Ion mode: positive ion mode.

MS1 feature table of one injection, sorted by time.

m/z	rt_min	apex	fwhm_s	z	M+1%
685.639	16.63	2.7e1	15	-	-
702.545	16.63	1.7e1	6	-	-
694.490	16.63	1.5e1	4	-	-
401.292	16.64	3.3e1	7	-	-
313.247	16.64	2.8e1	7	-	-
520.489	16.64	2.7e1	7	-	-
686.667	16.64	2.6e1	5	-	-
542.582	16.64	1.9e1	3	-	-
556.587	16.64	1.9e1	3	-	-
359.247	16.64	1.5e1	5	-	-
707.502	16.64	1.4e1	4	-	-
610.623	16.65	4.5e1	11	-	-
550.539	16.65	4.2e1	6	-	-
616.590	16.65	3.9e1	8	-	-
609.615	16.65	3.8e1	4	-	-
548.512	16.65	3.3e1	3	-	-
561.523	16.65	2.8e1	7	-	-
273.171	16.65	1.6e1	6	-	-
644.619	16.66	4.3e1	14	-	-
665.678	16.66	3.1e1	5	-	-
586.540	16.66	2.9e1	6	-	-
437.362	16.66	2.1e1	3	-	-
528.414	16.66	1.7e1	3	-	-
715.212	16.66	1.0e1	4	-	-
261.149	16.67	4.9e1	3	-	-
678.689	16.67	4.1e1	5	-	-
690.693	16.67	3.5e1	6	-	-
280.173	16.67	1.8e1	4	-	-
750.520	16.67	1.7e1	6	-	-
632.610	16.68	4.8e1	5	-	-
436.345	16.68	4.5e1	4	-	-
694.691	16.68	3.3e1	5	-	-
551.540	16.68	2.8e1	5	-	-
573.504	16.68	2.5e1	3	-	-
664.497	16.68	1.5e1	3	-	-
494.479	16.68	1.3e1	3	-	-
676.663	16.68	4.4e1	6	-	-
588.547	16.68	3.7e1	9	-	-
575.523	16.68	3.3e1	6	-	-
689.667	16.68	3.0e1	4	-	-
583.602	16.68	2.0e1	4	-	-
523.496	16.68	2.0e1	3	-	-
795.549	16.68	1.2e1	6	-	-
129.056	16.68	1.2e1	3	-	-
635.620	16.69	3.9e1	4	-	-
677.664	16.69	3.2e1	6	-	-
559.507	16.69	2.4e1	9	-	-
570.604	16.69	1.9e1	3	-	-
517.436	16.69	1.8e1	5	-	-
489.346	16.69	1.7e1	3	-	-
569.498	16.70	1.5e1	5	-	-
147.935	16.70	1.1e1	7	-	-
576.554	16.71	4.8e1	14	-	-
146.989	16.71	4.2e1	7	-	-
603.562	16.71	3.7e1	6	-	-
629.578	16.71	3.7e1	7	-	-
663.648	16.71	3.5e1	3	-	-
570.481	16.71	2.6e1	5	-	-
438.394	16.71	1.7e1	5	-	-
170.098	16.71	1.1e1	4	-	-
619.595	16.72	3.7e1	4	-	-
605.592	16.72	3.5e1	5	-	-
668.643	16.72	3.0e1	3	-	-
688.672	16.72	2.6e1	4	-	-
480.443	16.72	1.9e1	6	-	-
575.426	16.72	1.7e1	4	-	-
511.506	16.72	1.6e1	7	-	-
182.196	16.73	5.2e1	24	-	-
607.602	16.73	4.7e1	7	-	-
663.481	16.73	3.8e1	9	-	-
581.585	16.73	3.6e1	14	-	-
577.548	16.73	3.6e1	2	-	-
540.562	16.73	3.3e1	8	-	-
522.503	16.73	3.2e1	10	-	-
704.700	16.73	2.9e1	4	-	-
750.541	16.73	2.8e1	4	-	-
611.623	16.73	2.5e1	8	-	-
407.339	16.73	1.9e1	7	-	-
265.968	16.73	1.3e1	3	-	-
647.624	16.73	4.5e1	5	-	-
698.649	16.73	3.6e1	6	-	-
560.526	16.73	3.1e1	6	-	-
399.311	16.73	2.7e1	9	-	-
611.639	16.73	2.6e1	4	-	-
569.591	16.73	2.3e1	5	-	-
112.091	16.73	2.1e1	5	-	-
654.591	16.73	2.0e1	2	-	-
631.596	16.74	4.5e1	25	-	-
595.589	16.74	3.9e1	3	-	-
682.658	16.74	3.7e1	5	-	-
445.321	16.74	3.1e1	11	-	-
698.665	16.74	2.5e1	5	-	-
506.474	16.74	2.3e1	11	-	-
535.499	16.74	2.2e1	5	-	-
112.019	16.74	1.6e1	12	-	-
649.639	16.75	4.6e1	7	-	-
621.614	16.75	4.6e1	13	-	-
602.573	16.75	4.0e1	13	-	-
644.610	16.75	3.9e1	10	-	-
628.575	16.75	3.5e1	6	-	-
561.515	16.75	3.2e1	6	-	-
712.668	16.75	2.9e1	4	-	-
520.484	16.75	2.4e1	3	-	-
339.350	16.75	2.0e1	6	-	-
498.501	16.75	1.8e1	5	-	-
742.727	16.75	1.5e1	6	-	-
729.608	16.75	1.4e1	5	-	-
664.657	16.76	5.0e1	4	-	-
338.350	16.76	4.8e1	9	-	-
599.541	16.76	3.8e1	5	-	-
677.676	16.76	2.8e1	6	-	-
597.624	16.76	2.4e1	8	-	-
533.488	16.76	2.3e1	9	-	-
539.545	16.76	2.2e1	6	-	-
102.094	16.76	1.5e1	6	-	-
335.287	16.76	1.3e1	6	-	-
605.580	16.77	4.2e1	15	-	-
392.302	16.77	4.2e1	10	-	-
647.612	16.77	4.2e1	5	-	-
573.504	16.77	2.6e1	3	-	-
327.260	16.77	1.5e1	3	-	-
633.608	16.78	5.3e1	4	-	-
619.602	16.78	4.8e1	7	-	-
579.571	16.78	4.7e1	11	-	-
562.537	16.78	4.2e1	5	-	-
686.659	16.78	3.4e1	6	-	-
574.535	16.78	2.8e1	5	-	-
586.543	16.78	2.4e1	3	-	-
519.476	16.78	2.2e1	8	-	-
746.577	16.78	1.8e1	3	-	-
478.438	16.78	1.8e1	5	-	-
105.959	16.78	1.6e1	2	-	-
548.524	16.79	3.5e1	6	-	-
601.543	16.79	3.3e1	9	-	-
645.609	16.79	3.0e1	10	-	-
102.130	16.79	2.9e1	21	-	-
657.602	16.79	2.7e1	6	-	-
111.020	16.79	2.5e1	4	-	-
556.575	16.79	2.3e1	10	-	-
705.716	16.79	1.6e1	4	-	-
554.571	16.79	4.8e1	6	-	-
581.589	16.79	4.6e1	6	-	-
673.642	16.79	3.7e1	6	-	-
704.676	16.79	3.7e1	3	-	-
643.598	16.79	3.0e1	11	-	-
510.507	16.79	2.9e1	7	-	-
543.452	16.79	1.9e1	8	-	-
408.367	16.79	1.8e1	6	-	-
752.737	16.79	1.4e1	3	-	-
692.691	16.80	5.0e1	4	-	-
674.654	16.80	4.5e1	4	-	-
589.558	16.80	3.1e1	4	-	-
689.673	16.80	3.1e1	8	-	-
567.569	16.80	3.0e1	8	-	-
714.695	16.80	2.8e1	5	-	-
697.637	16.80	2.2e1	3	-	-
102.088	16.80	2.1e1	2	-	-
790.627	16.80	1.7e1	4	-	-
498.513	16.80	1.6e1	6	-	-
338.344	16.81	4.6e1	6	-	-
603.570	16.81	3.3e1	4	-	-
217.107	16.81	2.9e1	7	-	-
520.488	16.81	2.4e1	3	-	-
728.710	16.81	2.1e1	5	-	-
136.030	16.81	1.6e1	7	-	-
555.586	16.81	1.4e1	3	-	-
624.643	16.82	5.0e1	5	-	-
659.614	16.82	4.0e1	13	-	-
601.553	16.82	3.8e1	8	-	-
518.469	16.82	1.6e1	5	-	-
513.530	16.82	1.2e1	6	-	-
593.577	16.83	4.5e1	5	-	-
385.299	16.83	3.6e1	18	-	-
629.577	16.83	3.5e1	3	-	-
577.561	16.83	3.3e1	5	-	-
623.623	16.84	4.8e1	11	-	-
522.510	16.84	2.6e1	5	-	-
532.498	16.84	2.5e1	4	-	-
492.463	16.84	1.5e1	4	-	-
804.583	16.84	1.4e1	5	-	-
662.669	16.84	4.5e1	2	-	-
563.532	16.84	4.2e1	8	-	-
406.341	16.84	3.8e1	7	-	-
625.629	16.84	2.7e1	4	-	-
519.463	16.84	1.9e1	6	-	-
331.214	16.84	1.5e1	4	-	-
495.477	16.84	1.4e1	4	-	-
536.175	16.85	4.8e1	6	-	-
565.551	16.85	4.3e1	4	-	-
574.541	16.85	3.6e1	7	-	-
642.590	16.85	3.5e1	14	-	-
750.547	16.85	3.1e1	8	-	-
111.023	16.85	2.6e1	3	-	-
399.315	16.85	2.6e1	11	-	-
597.513	16.85	2.5e1	6	-	-
525.528	16.85	2.4e1	7	-	-
530.466	16.85	1.8e1	4	-	-
568.586	16.86	5.2e1	20	-	-
590.574	16.86	4.9e1	6	-	-
635.629	16.86	4.7e1	7	-	-
